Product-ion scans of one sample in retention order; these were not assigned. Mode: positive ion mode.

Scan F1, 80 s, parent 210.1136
96.0448 : 13
101.0602 : 3
105.0153 : 5
105.0324 : 23
123.0894 : 3
136.0765 : 6
149.0025 : 5
149.0389 : 6
149.0605 : 100
149.0944 : 3
150.0586 : 4
151.0676 : 3
152.0712 : 5
161.0701 : 6
165.1337 : 4
172.9468 : 6
179.0868 : 3
183.0827 : 4
186.9657 : 3
190.0404 : 4
190.0875 : 4
193.0876 : 2
207.0804 : 5
210.1120 : 30

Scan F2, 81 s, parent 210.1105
75.0399 : 4
93.0552 : 3
95.0484 : 4
96.0442 : 8
105.0319 : 16
119.0474 : 3
123.0442 : 5
135.0009 : 5
137.0181 : 6
145.0101 : 6
146.0902 : 6
149.0367 : 8
149.0595 : 100
149.0940 : 5
150.0536 : 5
163.0738 : 5
175.1530 : 5
182.0764 : 4
186.0551 : 5
187.0943 : 6
190.9612 : 3
201.0406 : 3
210.1112 : 45

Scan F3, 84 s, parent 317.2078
105.0322 : 11
149.0585 : 100
150.0625 : 22
172.1327 : 7
214.1469 : 2
241.1939 : 2
275.0741 : 2
317.2114 : 8

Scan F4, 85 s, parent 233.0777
105.0319 : 14
137.0818 : 3
154.9831 : 2
179.0104 : 6
180.9759 : 3
188.0682 : 3
189.0885 : 3
206.9841 : 2
209.0665 : 2
214.9996 : 3
215.0203 : 3
215.0684 : 2
218.0668 : 4
233.0754 : 100

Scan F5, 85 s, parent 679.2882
97.0239 : 4
127.0035 : 2
185.0486 : 3
220.0855 : 3
231.0768 : 4
238.8615 : 3
244.0958 : 3
246.0644 : 3
256.1336 : 2
259.9388 : 2
308.0553 : 2
309.0958 : 2
319.8245 : 3
329.3339 : 4
337.1049 : 40
338.1043 : 6
361.0401 : 3
364.7086 : 2
365.0131 : 3
365.1350 : 100
366.1000 : 4
366.1371 : 18
407.1694 : 3
420.3474 : 3
420.8028 : 2
426.9897 : 3
428.4772 : 3
438.4317 : 4
451.0586 : 4
483.0587 : 5
500.9174 : 3
537.0195 : 3
558.1266 : 3
576.7268 : 2
603.5610 : 2
656.8836 : 2

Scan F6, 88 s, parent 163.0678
81.0682 : 7
101.0237 : 12
105.0324 : 100
106.0391 : 8
120.9802 : 5
122.0285 : 6
131.0187 : 8
135.0673 : 12
137.0626 : 12
139.0457 : 6
140.0347 : 9
145.0682 : 8
151.0394 : 12

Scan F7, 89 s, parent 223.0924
111.0796 : 4
136.9381 : 9
157.9914 : 6
159.0785 : 5
159.1177 : 7
162.9380 : 5
167.0226 : 5
178.9812 : 7
186.1315 : 10
190.9298 : 9
194.0534 : 5
195.1019 : 5
197.0109 : 5
198.9607 : 7
199.9992 : 6
200.9659 : 6
207.0752 : 4
207.1017 : 6
207.1354 : 5
213.9731 : 5
215.0239 : 8
217.0692 : 6
218.1400 : 6
221.0759 : 7
223.0940 : 100

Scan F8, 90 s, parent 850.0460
173.1880 : 4
193.0214 : 5
223.0899 : 4
246.9187 : 8
328.9711 : 7
339.9409 : 6
381.0311 : 4
424.0040 : 7
427.4196 : 6
448.8982 : 4
451.9597 : 7
467.0093 : 5
523.9619 : 8
535.1426 : 4
551.9673 : 4
558.4906 : 5
565.9827 : 7
573.1240 : 4
575.0386 : 5
578.8845 : 4
589.9541 : 4
632.9274 : 4
652.0603 : 5
655.9667 : 6
662.5403 : 5
670.9634 : 7
675.9881 : 12
695.9935 : 9
775.8480 : 5
800.0510 : 4
801.7639 : 5
806.3303 : 6
808.0010 : 100
808.9349 : 5
809.0105 : 10
850.0464 : 36

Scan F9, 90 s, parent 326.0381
106.0285 : 9
113.0597 : 9
123.0138 : 9
138.0941 : 6
176.1167 : 11
177.0119 : 7
180.1060 : 7
193.1358 : 7
201.0632 : 7
220.0288 : 11
223.2017 : 6
232.0273 : 11
233.0246 : 11
234.0370 : 11
235.0415 : 9
246.0410 : 15
248.0772 : 7
250.1055 : 15
253.9915 : 8
260.0197 : 13
261.0307 : 16
262.0262 : 7
263.0299 : 7
264.0077 : 9
266.2030 : 6
270.9377 : 7
279.9986 : 18
283.0014 : 7
295.0100 : 9
303.0721 : 7
307.1228 : 7
307.9720 : 7
308.0230 : 22
319.1459 : 8
324.2192 : 12
326.0403 : 100

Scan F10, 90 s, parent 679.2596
127.0718 : 3
139.0512 : 5
139.0760 : 3
180.9829 : 3
185.0798 : 3
216.0662 : 3
222.1033 : 3
238.9949 : 2
284.8669 : 3
286.0615 : 3
337.1050 : 45
338.1037 : 11
338.8391 : 3
339.1123 : 4
365.1351 : 100
366.1379 : 30
391.0877 : 3
406.3169 : 2
409.0103 : 3
429.1432 : 4
469.1682 : 4
482.9179 : 3
491.5620 : 4
497.0026 : 3
508.0833 : 2
523.1258 : 4
529.1107 : 4
533.9111 : 4
534.5621 : 4
561.0573 : 3
573.5042 : 4
578.0724 : 3
580.9389 : 4
589.5200 : 3
593.9781 : 3
595.2451 : 2

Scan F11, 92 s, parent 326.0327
124.1109 : 9
149.0653 : 17
178.9977 : 9
182.0621 : 9
185.0745 : 7
188.0166 : 15
194.0896 : 8
208.0310 : 10
223.0377 : 8
231.1339 : 7
232.0438 : 8
233.0474 : 13
233.1316 : 8
234.0387 : 9
234.9711 : 8
236.0697 : 7
237.0068 : 8
243.0269 : 9
246.0440 : 34
250.0555 : 8
253.9847 : 10
255.1521 : 8
260.0197 : 20
261.0286 : 16
264.0032 : 12
265.9880 : 7
275.0838 : 10
276.0375 : 9
279.0270 : 8
279.9951 : 14
280.9918 : 10
290.0936 : 9
307.1192 : 8
307.1667 : 12
308.0274 : 38
326.0349 : 100

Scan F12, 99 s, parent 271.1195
105.0296 : 21
110.9717 : 29
111.0413 : 53
135.0792 : 23
149.0607 : 29
153.1031 : 26
165.0851 : 34
168.0696 : 27
170.0945 : 23
177.0525 : 22
178.0813 : 30
183.1026 : 26
189.0092 : 35
192.0770 : 40
193.0730 : 40
200.1188 : 26
210.9267 : 23
210.9618 : 25
211.0798 : 30
212.0696 : 25
226.0092 : 32
226.0862 : 25
227.0991 : 29
228.1100 : 100
229.1172 : 40
234.0186 : 30
235.1718 : 31
239.0182 : 29
240.0489 : 47
243.1192 : 29
248.0775 : 26
251.9628 : 21
252.1286 : 29
255.1154 : 30
256.0860 : 27
258.0509 : 31

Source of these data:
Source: Homo sapiens
Acquired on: maXis
Material: feces
Dataset: Danone fermentation study
